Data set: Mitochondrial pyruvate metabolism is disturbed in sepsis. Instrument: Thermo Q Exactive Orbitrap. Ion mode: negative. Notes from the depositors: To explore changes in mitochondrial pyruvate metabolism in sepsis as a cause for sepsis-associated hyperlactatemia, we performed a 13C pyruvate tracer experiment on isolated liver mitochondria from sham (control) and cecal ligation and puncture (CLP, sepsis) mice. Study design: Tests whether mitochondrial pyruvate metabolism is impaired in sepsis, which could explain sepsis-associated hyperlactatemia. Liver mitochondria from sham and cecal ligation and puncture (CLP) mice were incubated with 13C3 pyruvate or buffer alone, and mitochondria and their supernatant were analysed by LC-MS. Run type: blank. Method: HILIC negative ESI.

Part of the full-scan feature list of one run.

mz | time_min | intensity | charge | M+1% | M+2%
172.070 | 19.38 | 3.5e5 | - | - | -
169.062 | 19.39 | 1.0e6 | - | - | -
147.030 | 19.42 | 1.7e6 | - | - | -
99.082 | 19.42 | 1.3e6 | - | - | -
240.087 | 19.44 | 6.8e5 | - | - | -
282.134 | 19.45 | 6.4e5 | - | - | -
116.929 | 19.46 | 1.5e7 | - | - | -
239.140 | 19.46 | 1.3e6 | - | - | -
171.066 | 19.47 | 3.9e6 | - | - | -
130.944 | 19.49 | 1.3e7 | - | - | -
101.024 | 19.49 | 8.8e6 | - | - | -
103.040 | 19.49 | 7.4e6 | - | - | -
89.024 | 19.49 | 5.2e6 | 1 | 4 | -
75.009 | 19.49 | 5.1e6 | - | - | -
195.066 | 19.49 | 1.7e6 | 1 | 12 | -
163.040 | 19.50 | 9.4e5 | - | - | -
147.030 | 19.55 | 1.8e6 | - | - | -
173.101 | 19.57 | 4.4e5 | - | - | -
116.929 | 19.67 | 1.4e7 | - | - | -
286.238 | 19.67 | 9.2e5 | - | - | -
203.129 | 19.67 | 6.9e5 | - | - | -
187.097 | 19.71 | 6.1e6 | 1 | 9 | -
151.076 | 19.74 | 5.4e5 | - | - | -
113.097 | 19.77 | 1.4e7 | - | - | -
222.150 | 19.79 | 6.8e5 | - | - | -
113.097 | 19.82 | 1.5e7 | 1 | 8 | -
147.030 | 19.82 | 1.9e6 | - | - | -
116.929 | 19.83 | 1.4e7 | - | - | -
141.092 | 19.83 | 3.5e6 | - | - | -
136.048 | 19.83 | 1.6e6 | - | - | -
195.100 | 19.83 | 7.3e5 | - | - | -
217.048 | 19.83 | 5.2e5 | - | - | -
108.996 | 19.84 | 1.7e6 | - | - | -
185.129 | 19.91 | 4.9e5 | - | - | -
252.087 | 19.93 | 4.7e5 | - | - | -
250.108 | 19.94 | 5.0e6 | 1 | 13 | -
171.103 | 19.94 | 4.4e6 | 1 | 10 | -
300.217 | 19.98 | 4.2e5 | - | - | -
169.087 | 20.07 | 1.5e6 | 1 | 10 | -
100.077 | 20.07 | 5.1e5 | - | - | -
147.041 | 20.15 | 1.3e6 | - | - | -
103.040 | 20.18 | 7.1e6 | - | - | -
214.108 | 20.19 | 2.7e6 | - | - | -
116.929 | 20.21 | 1.4e7 | - | - | -
154.124 | 20.22 | 1.3e6 | - | - | -
125.097 | 20.22 | 9.5e5 | - | - | -
198.113 | 20.25 | 2.6e6 | 1 | 11 | -
399.322 | 20.29 | 3.9e5 | - | - | -
256.228 | 20.32 | 1.0e6 | - | - | -
189.077 | 20.33 | 7.9e5 | - | - | -
224.165 | 20.34 | 3.5e5 | - | - | -
201.132 | 20.36 | 5.5e5 | - | - | -
290.196 | 20.38 | 3.5e5 | - | - | -
353.160 | 20.39 | 3.3e5 | - | - | -
147.030 | 20.41 | 2.0e6 | - | - | -
200.129 | 20.48 | 5.0e6 | - | - | -
298.201 | 20.48 | 5.8e5 | - | - | -
130.944 | 20.55 | 1.2e7 | - | - | -
182.118 | 20.60 | 6.6e6 | - | - | -
287.197 | 20.62 | 4.0e5 | - | - | -
159.099 | 20.62 | 3.3e5 | - | - | -
155.002 | 20.63 | 4.6e6 | - | - | -
147.030 | 20.63 | 1.8e6 | - | - | -
116.929 | 20.64 | 1.3e7 | - | - | -
103.040 | 20.64 | 6.6e6 | - | - | -
89.024 | 20.64 | 5.2e6 | 1 | 3 | -
75.009 | 20.64 | 5.0e6 | - | - | -
119.035 | 20.64 | 3.7e6 | - | - | -
182.118 | 20.65 | 7.5e6 | 1 | 10 | -
353.160 | 20.69 | 3.4e5 | - | - | -
101.024 | 20.71 | 8.7e6 | - | - | -
272.113 | 20.72 | 1.3e6 | - | - | -
295.201 | 20.76 | 1.0e6 | - | - | -
219.102 | 20.76 | 3.5e5 | - | - | -
369.175 | 20.79 | 3.8e5 | - | - | -
160.106 | 20.80 | 1.4e7 | 1 | 4 | -
319.211 | 20.81 | 3.8e5 | - | - | -
241.105 | 20.82 | 1.7e6 | - | - | -
243.142 | 20.84 | 5.9e5 | - | - | -
159.106 | 20.86 | 1.1e6 | - | - | -
184.098 | 20.90 | 4.4e6 | 1 | 9 | -
168.103 | 20.90 | 1.1e6 | - | - | -
124.113 | 20.90 | 3.8e5 | - | - | -
279.207 | 20.96 | 3.6e6 | 1 | 19 | -
253.119 | 20.96 | 8.3e5 | - | - | -
137.085 | 20.96 | 7.6e5 | - | - | -
116.929 | 20.98 | 1.3e7 | - | - | -
186.113 | 20.98 | 8.1e6 | 1 | 10 | -
168.067 | 20.98 | 1.4e6 | - | - | -
122.061 | 20.98 | 7.3e5 | - | - | -
339.227 | 20.99 | 2.1e6 | 1 | 19 | -
126.092 | 21.00 | 4.7e5 | - | - | -
253.191 | 21.05 | 8.5e5 | - | - | -
259.137 | 21.05 | 5.0e5 | - | - | -
313.212 | 21.06 | 1.7e6 | 1 | 19 | -
257.122 | 21.06 | 3.3e5 | - | - | -
185.045 | 21.07 | 3.3e5 | - | - | -
256.118 | 21.09 | 2.4e6 | - | - | -
144.103 | 21.12 | 1.1e6 | - | - | -
252.087 | 21.13 | 4.4e5 | - | - | -
185.028 | 21.14 | 5.4e6 | 1 | 8 | -
159.106 | 21.15 | 3.7e5 | - | - | -
302.196 | 21.15 | 8.5e5 | - | - | -
185.045 | 21.17 | 3.7e5 | - | - | -
212.165 | 21.18 | 4.2e6 | - | - | -
273.189 | 21.19 | 3.3e5 | - | - | -
252.123 | 21.20 | 1.7e6 | - | - | -
326.196 | 21.20 | 1.3e6 | - | - | -
213.169 | 21.21 | 6.5e5 | - | - | -
115.920 | 21.22 | 9.5e5 | - | - | -
272.186 | 21.23 | 2.0e6 | - | - | -
227.092 | 21.23 | 3.5e5 | - | - | -
353.160 | 21.25 | 3.5e5 | - | - | -
243.123 | 21.27 | 7.8e5 | - | - | -
372.201 | 21.28 | 3.3e5 | - | - | -
312.180 | 21.29 | 9.9e5 | - | - | -
271.154 | 21.29 | 7.2e5 | - | - | -
198.077 | 21.32 | 4.6e5 | - | - | -
227.128 | 21.34 | 2.5e6 | 1 | 15 | -
241.108 | 21.36 | 3.8e5 | - | - | -
271.202 | 21.36 | 3.3e5 | - | - | -
116.929 | 21.37 | 1.4e7 | - | - | -
115.040 | 21.37 | 7.7e6 | - | - | -
239.090 | 21.37 | 9.6e5 | - | - | -
215.092 | 21.37 | 7.4e5 | - | - | -
286.238 | 21.38 | 2.2e6 | 1 | 18 | -
246.134 | 21.38 | 1.0e6 | - | - | -
245.139 | 21.38 | 5.7e5 | - | - | -
211.061 | 21.38 | 5.0e5 | - | - | -
97.066 | 21.38 | 4.2e5 | - | - | -
113.097 | 21.40 | 9.1e6 | 1 | 8 | -
143.071 | 21.40 | 3.2e6 | 1 | 8 | -
214.145 | 21.40 | 2.5e6 | 1 | 12 | -
197.082 | 21.40 | 4.7e5 | - | - | -
210.150 | 21.46 | 1.3e7 | 1 | 13 | -
244.118 | 21.46 | 1.3e6 | - | - | -
367.160 | 21.46 | 4.2e5 | - | - | -
87.009 | 21.47 | 6.6e6 | - | - | -
313.248 | 21.47 | 3.4e5 | - | - | -
130.944 | 21.48 | 1.5e7 | - | - | -
214.108 | 21.50 | 2.7e6 | - | - | -
244.155 | 21.54 | 1.5e7 | 1 | 13 | -
208.134 | 21.55 | 3.2e6 | 1 | 12 | -
269.113 | 21.55 | 6.7e5 | - | - | -
371.290 | 21.55 | 3.9e5 | - | - | -
130.087 | 21.56 | 6.8e5 | - | - | -
287.168 | 21.58 | 3.5e5 | - | - | -
130.944 | 21.62 | 1.5e7 | - | - | -
173.082 | 21.65 | 3.8e6 | 1 | 9 | -
174.077 | 21.65 | 7.4e5 | - | - | -
134.895 | 21.65 | 4.3e5 | - | - | -
298.128 | 21.66 | 7.7e5 | - | - | -
257.150 | 21.66 | 4.5e5 | - | - | -
265.130 | 21.66 | 4.0e5 | - | - | -
298.237 | 21.67 | 7.9e5 | - | - | -
464.105 | 21.67 | 7.1e5 | - | - | -
130.944 | 21.69 | 1.4e7 | - | - | -
204.124 | 21.70 | 3.4e5 | - | - | -
422.202 | 21.71 | 5.0e5 | - | - | -
283.092 | 21.74 | 3.4e5 | - | - | -
294.131 | 21.75 | 3.7e5 | - | - | -
130.944 | 21.77 | 1.4e7 | - | - | -
171.103 | 21.77 | 6.2e6 | 1 | 8 | -
184.098 | 21.77 | 5.9e6 | - | - | -
128.108 | 21.77 | 2.3e6 | - | - | -
216.124 | 21.77 | 1.4e6 | - | - | -
241.108 | 21.77 | 3.4e5 | - | - | -
99.009 | 21.78 | 1.2e6 | - | - | -
242.103 | 21.78 | 9.5e5 | - | - | -
169.050 | 21.78 | 5.9e5 | - | - | -
268.227 | 21.80 | 3.6e5 | - | - | -
441.296 | 21.81 | 5.5e5 | - | - | -
157.106 | 21.83 | 1.3e6 | - | - | -
395.148 | 21.83 | 8.4e5 | - | - | -
185.101 | 21.83 | 5.5e5 | - | - | -
241.108 | 21.83 | 3.6e5 | - | - | -
317.207 | 21.86 | 6.3e5 | - | - | -
288.180 | 21.90 | 1.3e7 | 1 | 15 | -
192.139 | 21.90 | 1.7e6 | 1 | 13 | -
241.108 | 21.90 | 3.7e5 | - | - | -
297.217 | 21.90 | 3.6e5 | - | - | -
266.133 | 21.90 | 3.4e5 | - | - | -
156.103 | 21.91 | 1.4e7 | - | - | -
274.165 | 21.91 | 2.0e6 | 1 | 14 | -
230.139 | 21.91 | 1.5e6 | - | - | -
388.269 | 21.92 | 3.9e5 | - | - | -
130.944 | 21.93 | 1.5e7 | - | - | -
264.136 | 21.93 | 1.1e6 | - | - | -
194.118 | 21.93 | 7.3e5 | - | - | -
169.051 | 21.93 | 6.7e5 | - | - | -
250.119 | 21.97 | 4.4e5 | - | - | -
280.154 | 21.98 | 9.9e5 | - | - | -
240.069 | 21.98 | 4.4e5 | - | - | -
255.072 | 21.99 | 5.7e5 | - | - | -
316.175 | 21.99 | 4.9e5 | - | - | -
130.944 | 22.00 | 1.3e7 | - | - | -
211.097 | 22.03 | 5.2e5 | - | - | -
232.155 | 22.03 | 3.5e5 | - | - | -
337.284 | 22.07 | 5.0e5 | - | - | -
130.944 | 22.14 | 1.4e7 | - | - | -
